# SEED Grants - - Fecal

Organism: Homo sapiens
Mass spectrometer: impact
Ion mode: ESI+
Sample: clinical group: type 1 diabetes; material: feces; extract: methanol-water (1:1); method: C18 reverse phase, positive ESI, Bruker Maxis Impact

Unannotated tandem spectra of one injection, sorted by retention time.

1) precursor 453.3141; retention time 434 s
# top, >50%
453.3139
# high, 15-50%
450.3051 450.8087
# mid, 4-15%
89.0626 133.0916 251.0914 451.3091
# low, <4%
71.0896 144.0845 177.1199 233.0797 251.0671 275.1228 277.1073 289.1751 321.1353 333.2022 375.2178 377.2340 399.3256 419.2443 428.2902

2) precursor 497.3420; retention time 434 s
# top, >50%
497.3423
# mid, 4-15%
133.0927 494.3344 494.8360
# low, <4%
85.1047 89.0625 103.0445 144.0828 155.0176 166.0985 177.1205 221.1490 289.1739 333.2043 375.2108 419.2442 443.3501 472.3171 481.2822 494.2740 495.3378 495.8320

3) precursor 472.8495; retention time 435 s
# top, >50%
89.0637 133.0922 177.1214
# high, 15-50%
85.1050 144.0828 154.0916 166.1007 221.1470 251.0921 277.1091 289.1735 333.2048 375.2175 419.2454 450.3038 470.3401
# mid, 4-15%
233.0865 261.1225 437.2562

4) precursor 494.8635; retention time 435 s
# top, >50%
89.0632 133.0927 177.1204
# high, 15-50%
71.0901 85.1051 144.0834 155.0165 166.0979 221.1485 289.1757 333.2039 472.3185 492.3251 493.3281
# mid, 4-15%
124.0839 134.0965 251.0888 277.1080 375.2157 419.2415 481.2785

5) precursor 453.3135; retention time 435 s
# top, >50%
453.3141
# high, 15-50%
450.3059 450.8062
# mid, 4-15%
89.0642 133.0910 277.1089 451.3078
# low, <4%
85.1051 87.0489 103.0430 144.0831 177.1203 233.0824 251.0907 275.1229 333.2032 373.2483 375.2180 399.3230 428.2908 428.7881 437.2597

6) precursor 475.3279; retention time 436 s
# top, >50%
475.3284
# high, 15-50%
472.3172 473.3654
# mid, 4-15%
89.0641 133.0919 472.8207
# low, <4%
85.1056 144.0856 166.0993 177.1203 221.1502 233.0806 251.0939 277.1074 289.1759 321.1400 333.2022 375.2169 377.2307 421.2114 437.2583

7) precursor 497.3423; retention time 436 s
# top, >50%
497.3419
# mid, 4-15%
133.0924 494.3333 494.8361 495.3360
# low, <4%
71.0876 89.0631 103.0430 144.0839 155.0166 166.0986 177.1203 221.1479 277.1084 289.1741 333.2050 375.2148 377.2296 419.2480 443.3561 472.3220 481.2852

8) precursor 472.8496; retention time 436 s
# top, >50%
89.0634 133.0922
# high, 15-50%
85.1033 144.0838 177.1219 221.1480 233.0803 251.0929 277.1095 289.1770 333.2045 470.3470
# mid, 4-15%
71.0892 102.0723 151.0842 207.0659 261.1215 377.2337 419.2463 450.3017 450.8051

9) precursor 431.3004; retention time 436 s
# top, >50%
428.2924 428.7925 429.3385 431.2999
# high, 15-50%
429.2926
# mid, 4-15%
89.0636 207.0634 233.0811 251.0934 277.1091 321.1378 406.2730 406.7798 429.2344
# low, <4%
205.0996 227.1185 275.2014 333.2072 355.2289 373.2440 393.3686 409.1938

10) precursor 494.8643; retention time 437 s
# top, >50%
89.0642 133.0921 177.1213
# high, 15-50%
85.1050 103.0444 144.0833 155.0188 221.1492 277.1075 289.1755 333.2036 492.3229
# mid, 4-15%
71.0899 124.0874 131.0775 233.0807 375.2134 377.2281 463.2719 481.2819 493.3270

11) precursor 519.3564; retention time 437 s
# top, >50%
517.3945 519.3562
# mid, 4-15%
133.0921 516.3470 516.8495
# low, <4%
89.0639 144.0839 166.0985 177.1199 289.1751 333.2032 377.2298

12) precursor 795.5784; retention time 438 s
# top, >50%
795.5788
# low, <4%
133.0916

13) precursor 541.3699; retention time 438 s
# top, >50%
541.3713
# mid, 4-15%
133.0920 538.2783 538.3624 538.8646
# low, <4%
85.1061 89.0645 103.0436 144.0840 166.0988 177.1198 221.1508 289.1771 333.2029 355.2319 373.2430 375.2154 377.2328 487.3815 525.3095 539.2755 539.3638

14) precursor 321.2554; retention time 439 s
# top, >50%
321.2556
# low, <4%
81.0737 95.0898 109.1083 141.1344 159.0426 161.0612 199.1116 201.1259 205.0859 207.0649 213.0924 215.1057 217.0832 217.1213 219.1375 220.1410 231.1038 235.1315 237.1478 251.0975 318.7206

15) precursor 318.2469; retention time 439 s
# top, >50%
123.1229 141.1338
# high, 15-50%
71.0892 81.0738 95.0898 107.0903 109.1066 133.1077 147.1238 187.0734 205.0841 207.0642 217.1212 219.1381 245.2381 251.0917 253.2641
# mid, 4-15%
97.1057 150.0702 233.0810 235.1338 277.1100

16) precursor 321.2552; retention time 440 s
# top, >50%
321.2551
# low, <4%
71.0899 81.0747 95.0901 123.1212 133.0240 141.0299 141.1332 169.0604 187.0744 189.0869 205.0837 207.0628 217.1181 219.1355 235.1335 237.1512 245.1537 251.0878 318.2172 318.7247 319.2230

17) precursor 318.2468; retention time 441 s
# top, >50%
141.1339
# high, 15-50%
71.0881 81.0736 95.0903 107.0903 109.1059 123.1226 133.1082 149.0671 205.0853 207.0651 217.1226 219.1369 235.1335 245.2380 251.0927 253.2641
# mid, 4-15%
187.0730 189.0891 215.1046 231.0999 237.1483

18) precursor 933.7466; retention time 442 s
# top, >50%
635.4844
# high, 15-50%
355.2319 636.4877
# mid, 4-15%
343.2382 373.2432 637.4901
# low, <4%
337.2203 356.2353

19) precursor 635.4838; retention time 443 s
# top, >50%
355.2322 373.2432
# high, 15-50%
337.1203 337.2224 356.2356 633.4467 635.4818
# mid, 4-15%
338.1234 374.2463
# low, <4%
325.2124 335.2682 338.2254 357.2346

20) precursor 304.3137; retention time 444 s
# top, >50%
304.3137
# high, 15-50%
80.0528
# mid, 4-15%
89.0273
# low, <4%
71.0153 81.0536 85.1027 145.0922

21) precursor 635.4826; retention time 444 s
# top, >50%
355.2316 373.2429 633.4479
# high, 15-50%
325.2130 337.1197 337.2209 356.2350
# mid, 4-15%
338.1234 374.2466
# low, <4%
338.2227 357.2344 375.2499 591.4012

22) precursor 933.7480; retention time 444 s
# top, >50%
635.4828
# high, 15-50%
355.2322 636.4869
# mid, 4-15%
373.2430 637.4896 639.4446 929.6695 930.6702
# low, <4%
337.2188 343.2376 356.2341 374.2472

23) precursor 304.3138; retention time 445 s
# top, >50%
304.3137
# high, 15-50%
80.0529
# low, <4%
71.0158 81.0558 89.0266 145.0923

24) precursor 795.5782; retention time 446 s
# top, >50%
795.5779

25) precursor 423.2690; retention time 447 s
# top, >50%
180.9978
# high, 15-50%
153.0016 162.9864
# mid, 4-15%
134.9904 182.0009 199.0093 237.0634

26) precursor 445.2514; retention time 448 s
# top, >50%
443.3533
# mid, 4-15%
389.1864 445.2516
# low, <4%
179.0758 259.0459 315.1107 333.1219

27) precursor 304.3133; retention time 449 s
# top, >50%
304.3135
# high, 15-50%
80.0530
# low, <4%
71.0895 85.1047 89.0269

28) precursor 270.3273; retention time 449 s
# top, >50%
192.9664 210.9764 228.9885
# high, 15-50%
136.9372 174.9547 226.9710 239.0470 254.9665 257.0553 267.0416 270.3300
# mid, 4-15%
102.9284 154.9486 163.0351 182.9798 200.9931 207.0609 208.9604 244.9816 246.9997 247.0370 251.0913

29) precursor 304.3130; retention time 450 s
# top, >50%
304.3133
# high, 15-50%
80.0525
# low, <4%
71.0888 81.0540 89.0287 163.0373 207.0627 215.0342 233.0796

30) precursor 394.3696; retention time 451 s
# top, >50%
89.0637 133.0918 195.1310 237.2065 263.1884
# high, 15-50%
71.0886 85.1051 151.1026 195.1973 221.1763 235.1888 353.2496
# mid, 4-15%
138.0862 177.1222 183.2164 238.2109 239.1875 264.1898 281.1953 337.2227 355.2308 377.3478
